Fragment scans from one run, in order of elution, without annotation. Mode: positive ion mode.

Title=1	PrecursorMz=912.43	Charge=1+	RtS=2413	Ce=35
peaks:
500.12: 15
793.54: 15
825.59: 11
837.48: 14
873.41: 23
880.52: 19
889.98: 15
894.30: 100
899.40: 20
900.11: 13

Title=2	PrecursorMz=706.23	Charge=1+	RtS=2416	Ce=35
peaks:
246.08: 5
270.12: 28
287.02: 9
288.16: 15
395.22: 4
402.27: 12
420.20: 100
556.23: 21
574.29: 40
687.64: 4

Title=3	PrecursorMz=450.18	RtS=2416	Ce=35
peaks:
166.03: 11
228.08: 4
269.99: 10
288.20: 34
311.06: 4
390.32: 4
396.08: 4
406.16: 6
414.16: 24
432.26: 100

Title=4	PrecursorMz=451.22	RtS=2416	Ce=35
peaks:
189.05: 15
235.13: 7
263.03: 21
289.09: 3
331.16: 4
358.07: 11
376.04: 100
433.14: 15

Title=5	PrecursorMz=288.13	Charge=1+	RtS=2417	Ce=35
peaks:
121.93: 18
166.15: 40
167.01: 91
182.98: 14
184.15: 34
202.10: 56
224.05: 28
252.03: 34
270.07: 100
270.96: 29

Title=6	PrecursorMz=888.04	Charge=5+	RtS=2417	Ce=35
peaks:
530.10: 5
643.10: 12
840.19: 26
865.01: 6
865.74: 9
917.51: 100
945.19: 24
949.51: 72
977.68: 14
1006.55: 28

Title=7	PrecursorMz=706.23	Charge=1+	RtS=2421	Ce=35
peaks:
246.18: 7
252.17: 3
270.11: 30
287.03: 13
288.13: 18
402.26: 13
420.28: 100
556.24: 24
574.25: 41
687.97: 4

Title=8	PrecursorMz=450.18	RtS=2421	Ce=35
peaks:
165.99: 6
270.03: 10
288.20: 30
311.08: 5
383.43: 3
384.09: 11
396.19: 4
401.69: 4
414.14: 14
432.13: 100

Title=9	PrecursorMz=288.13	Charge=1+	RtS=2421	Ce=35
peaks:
121.85: 21
166.15: 43
166.99: 96
182.97: 18
184.04: 35
202.06: 66
224.07: 25
252.05: 32
270.07: 100
271.09: 31

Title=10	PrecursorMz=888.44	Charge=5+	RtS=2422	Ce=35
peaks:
530.04: 5
643.08: 12
840.25: 31
865.03: 4
865.76: 5
917.49: 100
945.24: 23
949.53: 62
977.83: 13
1006.51: 22

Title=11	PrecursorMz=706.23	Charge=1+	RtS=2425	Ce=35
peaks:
246.15: 4
252.11: 5
270.18: 29
287.16: 12
288.21: 17
402.27: 18
420.22: 100
556.29: 25
574.27: 41
688.30: 4

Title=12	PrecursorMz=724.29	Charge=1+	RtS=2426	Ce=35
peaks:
317.18: 8
446.25: 3
447.17: 3
465.15: 42
576.29: 11
577.31: 2
594.19: 100
595.25: 5
652.07: 3
706.22: 12

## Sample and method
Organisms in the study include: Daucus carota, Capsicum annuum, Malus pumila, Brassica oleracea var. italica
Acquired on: LTQ-FT (Thermo Fisher Scientific)
Sample: tissue: fruit; isolate: KDRI2022_SE62_KP009; organism: Capsicum annuum
Dataset: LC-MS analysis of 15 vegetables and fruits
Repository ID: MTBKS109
